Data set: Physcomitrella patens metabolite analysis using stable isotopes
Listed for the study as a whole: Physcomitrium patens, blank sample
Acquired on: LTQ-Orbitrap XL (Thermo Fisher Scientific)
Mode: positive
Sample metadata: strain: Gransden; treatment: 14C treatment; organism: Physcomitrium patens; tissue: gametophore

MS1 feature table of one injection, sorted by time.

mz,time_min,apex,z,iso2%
460.312,19.75,3.9e4,-,-
386.321,19.75,3.6e4,-,-
385.317,19.75,3.6e4,-,-
369.118,19.75,3.5e4,-,-
340.160,19.75,3.3e4,-,-
439.182,19.75,3.2e4,1,-
441.048,19.75,3.2e4,-,-
370.121,19.75,3.1e4,-,-
442.052,19.75,3.0e4,-,-
356.106,19.75,3.0e4,-,-
411.169,19.78,3.9e4,-,-
274.238,19.82,8.5e4,1,-
575.274,19.90,1.9e5,-,-
574.271,19.90,1.6e5,-,-
576.278,19.90,1.3e5,1,24
395.191,19.90,4.0e4,-,-
272.186,19.90,3.6e4,-,-
551.171,19.94,2.1e5,1,27
532.138,19.94,9.9e4,-,-
531.135,19.94,7.6e4,-,-
533.141,19.98,7.7e4,-,-
534.145,19.98,4.8e4,1,26
514.128,19.98,3.8e4,-,-
515.131,19.98,3.3e4,1,-
394.180,19.98,3.2e4,-,-
378.202,20.02,2.0e5,-,-
379.206,20.02,1.4e5,-,-
463.191,20.02,1.2e5,-,-
462.187,20.02,1.1e5,-,-
464.194,20.02,1.0e5,-,-
380.209,20.02,7.9e4,-,-
465.197,20.02,7.5e4,-,-
381.213,20.02,4.4e4,-,-
466.201,20.02,4.2e4,-,-
382.161,20.06,1.4e5,-,-
383.164,20.06,1.1e5,-,-
384.168,20.06,8.1e4,-,-
385.171,20.06,4.3e4,-,-
540.220,20.06,4.2e4,1,23
395.097,20.06,3.4e4,-,-
390.140,20.09,1.1e5,-,-
539.217,20.09,6.4e4,-,-
391.143,20.09,5.1e4,1,-
538.213,20.09,4.9e4,-,-
430.135,20.09,3.4e4,-,-
446.260,20.11,3.7e4,-,-
163.039,20.11,3.4e4,-,-
227.150,20.11,3.2e4,-,-
548.438,20.14,1.9e5,-,-
545.427,20.14,1.7e5,-,-
279.237,20.14,1.5e5,1,8
549.441,20.14,1.2e5,1,25
393.185,20.14,4.4e4,-,-
392.182,20.14,4.1e4,-,-
609.427,20.14,3.8e4,-,-
611.433,20.14,3.7e4,1,-
412.181,20.16,5.9e4,-,-
472.208,20.16,5.3e4,1,21
413.185,20.16,3.8e4,-,-
610.430,20.16,3.7e4,-,-
381.176,20.16,3.1e4,-,-
274.228,20.18,6.2e4,-,-
398.202,20.18,6.0e4,-,-
399.205,20.18,5.2e4,1,18
363.165,20.18,3.3e4,-,-
364.168,20.18,3.1e4,-,-
434.166,20.24,8.8e4,-,-
435.169,20.24,8.1e4,-,-
436.173,20.24,4.5e4,-,-
259.202,20.27,2.1e5,-,-
476.307,20.27,2.0e5,1,-
260.205,20.27,1.7e5,-,-
261.208,20.27,9.1e4,-,-
504.338,20.27,4.1e4,-,-
262.212,20.27,4.1e4,-,-
480.162,20.30,7.0e4,-,-
481.165,20.30,6.9e4,-,-
482.168,20.30,5.0e4,-,-
341.200,20.30,4.3e4,1,-
669.277,20.30,3.7e4,1,35
483.172,20.30,3.3e4,1,17
340.197,20.34,6.5e4,-,-
161.117,20.34,4.5e4,-,-
434.130,20.38,9.7e4,-,-
238.201,20.38,8.7e4,1,-
435.133,20.38,7.4e4,1,13
158.118,20.38,4.8e4,-,-
403.134,20.38,4.6e4,1,-
203.175,20.38,4.4e4,1,-
400.124,20.41,2.1e5,-,-
401.127,20.41,1.8e5,-,-
386.174,20.41,1.6e5,-,-
402.131,20.41,9.4e4,-,-
445.182,20.41,8.1e4,-,-
387.178,20.41,7.4e4,-,-
193.143,20.41,7.3e4,1,-
446.185,20.41,6.5e4,-,-
280.121,20.41,5.9e4,-,-
447.189,20.41,3.7e4,-,-
388.181,20.41,3.7e4,-,-
210.170,20.41,3.4e4,-,-
152.071,20.41,2.9e4,-,-
290.160,20.45,4.7e4,-,-
436.172,20.48,2.0e5,-,-
437.175,20.48,1.3e5,-,-
147.138,20.48,9.6e4,-,-
309.191,20.48,8.6e4,-,-
438.178,20.48,8.3e4,-,-
310.194,20.48,5.6e4,-,-
439.182,20.48,4.9e4,1,-
326.217,20.48,4.6e4,-,-
327.221,20.48,3.7e4,1,-
509.242,20.52,3.0e4,-,-
418.171,20.56,2.0e5,-,-
419.174,20.56,1.1e5,1,-
427.033,20.56,6.9e4,1,-
468.059,20.56,6.2e4,1,-
337.092,20.56,4.7e4,-,-
262.129,20.56,3.7e4,-,-
263.132,20.56,3.0e4,-,-
490.286,20.64,3.5e4,-,-
334.222,20.64,3.5e4,-,-
171.149,20.68,1.4e5,-,-
475.164,20.68,4.3e4,-,-
474.161,20.68,3.9e4,-,-
476.168,20.68,3.5e4,-,-
669.277,20.72,4.6e4,-,-
352.233,20.72,4.6e4,-,-
346.132,20.72,4.1e4,1,-
671.284,20.72,3.8e4,-,-
670.281,20.72,3.5e4,-,-
672.287,20.72,3.3e4,1,52
353.236,20.72,3.1e4,1,-
520.333,20.76,1.9e5,1,-
307.196,20.76,1.9e5,-,-
276.227,20.76,1.2e5,-,-
308.199,20.76,9.2e4,-,-
277.231,20.76,4.6e4,-,-
309.203,20.76,3.8e4,-,-
548.364,20.76,3.3e4,-,-
492.244,20.80,1.2e5,-,-
493.248,20.80,1.1e5,-,-
469.165,20.80,7.3e4,-,-
494.251,20.80,6.4e4,1,-
424.182,20.80,6.2e4,-,-
468.162,20.80,6.1e4,-,-
470.168,20.80,5.8e4,-,-
457.207,20.80,5.0e4,-,-
458.210,20.80,5.0e4,-,-
425.185,20.80,3.4e4,1,-
471.172,20.80,3.1e4,-,-
520.224,20.88,1.7e5,-,-
519.220,20.88,1.6e5,-,-
521.227,20.88,1.2e5,-,-
518.217,20.88,8.9e4,-,-
522.230,20.88,7.3e4,-,-
411.092,20.88,4.5e4,-,-
523.234,20.88,4.4e4,1,-
304.212,20.88,3.9e4,-,-
412.096,20.88,3.9e4,-,-
340.160,20.92,1.6e5,-,-
438.234,20.92,1.6e5,1,11
341.164,20.92,1.3e5,-,-
249.061,20.92,1.1e5,1,-
332.153,20.92,9.8e4,1,10
357.154,20.92,8.6e4,1,-
447.095,20.92,8.5e4,1,8
342.167,20.92,6.3e4,1,-
274.238,20.92,4.3e4,-,-
231.050,20.92,3.9e4,-,-
339.144,20.92,3.5e4,-,-
431.138,20.95,1.9e5,-,-
432.141,20.95,1.2e5,1,22
413.108,20.95,7.3e4,-,-
414.111,20.95,6.3e4,-,-
395.097,20.95,6.2e4,-,-
396.101,20.95,5.4e4,-,-
621.256,20.95,5.3e4,1,-
350.208,20.95,4.4e4,-,-
415.115,20.95,3.6e4,1,-
397.104,20.95,3.2e4,-,-
351.211,20.95,2.9e4,-,-
302.020,20.98,4.9e4,1,-
182.985,21.01,1.9e5,1,-
292.250,21.01,1.4e5,1,10
149.045,21.01,1.1e5,1,7
306.999,21.01,6.6e4,1,-
190.071,21.01,4.1e4,-,-
357.062,21.01,3.7e4,1,-
575.466,21.01,3.4e4,-,-
167.055,21.01,3.0e4,-,-
309.208,21.04,1.5e5,-,-
310.212,21.04,7.0e4,-,-
386.015,21.04,4.2e4,1,16
420.150,21.04,3.0e4,-,-
311.215,21.04,2.9e4,-,-
461.195,21.07,9.7e4,-,-
462.199,21.07,9.2e4,-,-
463.202,21.07,5.4e4,-,-
429.176,21.10,7.8e4,-,-
431.182,21.10,4.8e4,-,-
467.186,21.10,4.4e4,-,-
466.182,21.10,3.7e4,-,-
534.312,21.10,3.5e4,-,-
388.160,21.14,1.0e5,-,-
376.223,21.14,9.2e4,-,-
389.164,21.14,8.0e4,1,-
703.228,21.14,7.8e4,-,-
430.179,21.14,7.2e4,-,-
438.048,21.14,7.0e4,-,-
704.231,21.14,6.9e4,1,-
377.226,21.14,5.8e4,-,-
439.052,21.14,5.1e4,-,-
702.224,21.14,4.9e4,-,-
326.181,21.14,4.5e4,-,-
378.230,21.14,4.2e4,-,-
250.064,21.14,4.0e4,-,-
432.186,21.14,3.7e4,-,-
147.102,21.14,3.1e4,-,-
564.359,21.18,1.8e5,1,-
460.145,21.18,4.3e4,-,-
386.647,21.18,3.6e4,2,-
393.141,21.18,3.2e4,-,-
461.149,21.18,3.2e4,-,-
404.155,21.18,3.0e4,-,-
405.159,21.18,2.9e4,-,-
480.208,21.22,6.5e4,-,-
481.211,21.22,6.1e4,-,-
290.196,21.22,3.7e4,1,-
482.215,21.22,3.6e4,-,-
395.228,21.26,1.4e5,-,-
396.232,21.26,7.5e4,1,23
651.267,21.26,4.9e4,1,35
523.185,21.26,3.8e4,-,-
522.182,21.26,3.0e4,-,-
491.232,21.26,3.0e4,-,-
384.187,21.29,9.7e4,-,-
469.165,21.29,8.1e4,-,-
412.218,21.29,6.7e4,-,-
470.168,21.29,6.6e4,-,-
385.190,21.29,6.4e4,1,-
468.162,21.29,6.1e4,-,-
413.221,21.29,5.2e4,1,-
471.172,21.29,4.7e4,-,-
490.229,21.29,3.1e4,-,-
621.256,21.42,8.9e4,1,-
436.342,21.42,6.4e4,-,-
476.167,21.42,3.4e4,-,-
477.170,21.42,3.2e4,-,-
426.197,21.46,9.4e4,-,-
427.201,21.46,7.2e4,1,14
391.160,21.46,4.9e4,-,-
392.163,21.46,3.7e4,1,-
409.171,21.46,3.5e4,-,-
410.174,21.46,3.2e4,1,-
608.386,21.57,8.2e4,-,-
392.218,21.57,4.8e4,-,-
494.242,21.60,1.8e5,1,21
189.127,21.60,1.5e5,-,-
190.131,21.60,8.5e4,-,-
456.195,21.60,7.8e4,-,-
455.191,21.60,6.8e4,-,-
191.134,21.60,5.2e4,-,-
457.198,21.60,5.1e4,-,-
458.201,21.60,4.2e4,1,-
393.221,21.60,3.8e4,-,-
527.122,21.60,3.4e4,-,-
288.226,21.62,2.0e5,-,-
287.259,21.62,8.3e4,-,-
353.164,21.62,7.6e4,-,-
352.160,21.62,7.6e4,-,-
288.263,21.62,5.6e4,-,-
289.267,21.62,3.3e4,-,-
354.167,21.62,3.2e4,-,-
578.244,21.62,2.9e4,-,-
861.692,21.65,8.1e4,-,-
864.702,21.65,6.0e4,-,-
637.458,21.65,5.8e4,-,-
638.461,21.65,5.6e4,-,-
578.049,21.65,5.3e4,-,-
639.465,21.65,5.3e4,-,-
636.454,21.65,5.0e4,-,-
295.260,21.65,4.8e4,-,-
471.172,21.65,4.0e4,-,-
130.086,21.65,3.8e4,-,-
132.102,21.67,5.6e4,-,-
470.168,21.67,5.6e4,-,-
188.630,21.67,5.5e4,-,-
188.622,21.67,5.4e4,-,-
469.165,21.67,5.0e4,-,-
578.180,21.67,4.9e4,-,-
468.162,21.67,4.1e4,-,-
578.204,21.67,4.1e4,-,-
188.606,21.67,3.8e4,-,-
640.468,21.67,3.8e4,-,-
188.654,21.67,3.2e4,-,-
578.257,21.67,3.1e4,-,-
578.336,21.67,3.0e4,-,-
365.084,21.69,5.8e4,-,-
188.634,21.69,5.8e4,-,-
198.071,21.69,5.5e4,-,-
188.618,21.69,5.5e4,-,-
188.626,21.69,5.5e4,-,-
188.638,21.69,5.0e4,-,-
188.614,21.69,4.9e4,-,-
188.642,21.69,4.8e4,-,-
198.069,21.69,4.8e4,-,-
188.610,21.69,4.5e4,-,-
211.542,21.69,4.4e4,-,-
188.646,21.69,4.3e4,-,-
188.650,21.69,4.0e4,-,-
188.602,21.69,3.5e4,-,-
472.605,21.69,2.9e4,-,-
252.087,21.72,2.1e5,-,-
740.120,21.72,2.0e5,-,-
741.124,21.72,1.9e5,1,28
687.204,21.72,1.6e5,1,32
1083.218,21.72,1.5e5,1,60
541.611,21.72,1.4e5,2,-
739.117,21.72,1.4e5,-,-
575.152,21.72,1.4e5,-,-
288.252,21.72,1.3e5,-,-
365.146,21.72,1.3e5,-,-
482.113,21.72,1.3e5,1,-
1082.213,21.72,1.1e5,-,-
1046.327,21.72,1.0e5,1,79
738.281,21.72,1.0e5,1,25
397.022,21.72,9.9e4,-,-
884.710,21.72,8.9e4,2,-
1045.323,21.72,8.4e4,-,-
712.659,21.72,7.2e4,-,-
366.149,21.72,5.9e4,-,-
1081.209,21.72,5.5e4,-,-
444.086,21.72,5.5e4,-,-
539.144,21.72,5.0e4,-,-
220.531,21.72,4.8e4,-,-
538.186,21.72,4.8e4,-,-
368.064,21.72,4.6e4,-,-
534.127,21.72,4.3e4,-,-
934.254,21.72,4.2e4,-,-
366.088,21.72,4.1e4,1,-
1056.259,21.72,4.0e4,-,-
578.376,21.72,3.6e4,-,-
707.180,21.72,3.4e4,-,-
578.358,21.72,3.2e4,-,-
1054.260,21.72,3.1e4,-,-
539.190,21.72,3.0e4,-,-
213.039,21.72,2.9e4,-,-
478.067,21.72,2.9e4,-,-
481.110,21.74,2.4e5,-,-
500.124,21.74,1.9e5,-,-
325.092,21.74,1.9e5,-,-
686.201,21.74,1.8e5,-,-
326.095,21.74,1.7e5,-,-
479.103,21.74,1.6e5,-,-
370.564,21.74,1.6e5,-,-
574.149,21.74,1.5e5,-,-
371.065,21.74,1.5e5,2,-
389.164,21.74,1.5e5,-,-
595.169,21.74,1.4e5,1,17
713.160,21.74,1.4e5,2,-
462.096,21.74,1.3e5,-,-
685.198,21.74,1.2e5,-,-
573.145,21.74,1.1e5,-,-
501.127,21.74,1.0e5,-,-
370.062,21.74,1.0e5,-,-
289.071,21.74,9.7e4,-,-
253.090,21.74,8.8e4,-,-
463.099,21.74,8.6e4,-,-
290.074,21.74,8.4e4,-,-
576.156,21.74,8.2e4,-,-
231.050,21.74,8.1e4,-,-
461.093,21.74,8.0e4,-,-
390.167,21.74,7.3e4,-,-
327.099,21.74,6.8e4,-,-
360.136,21.74,6.6e4,-,-
232.053,21.74,6.4e4,-,-
362.207,21.74,6.3e4,-,-
464.103,21.74,6.2e4,-,-
537.183,21.74,5.8e4,-,-
1031.307,21.74,5.8e4,1,-
307.081,21.74,5.4e4,-,-
886.717,21.74,5.4e4,-,-
437.041,21.74,5.3e4,-,-
249.060,21.74,5.1e4,-,-
541.109,21.74,5.0e4,-,-
308.084,21.74,4.9e4,-,-
935.258,21.74,4.5e4,-,-
556.138,21.74,4.3e4,-,-
361.141,21.74,4.2e4,-,-
557.141,21.74,4.2e4,-,-
203.070,21.74,3.9e4,-,-
363.079,21.74,3.8e4,2,-
540.147,21.74,3.7e4,-,-
291.077,21.74,3.6e4,-,-
738.110,21.74,3.5e4,-,-
127.039,21.74,3.4e4,-,-
710.159,21.74,3.4e4,-,-
233.057,21.74,3.3e4,-,-
212.043,21.74,3.3e4,-,-
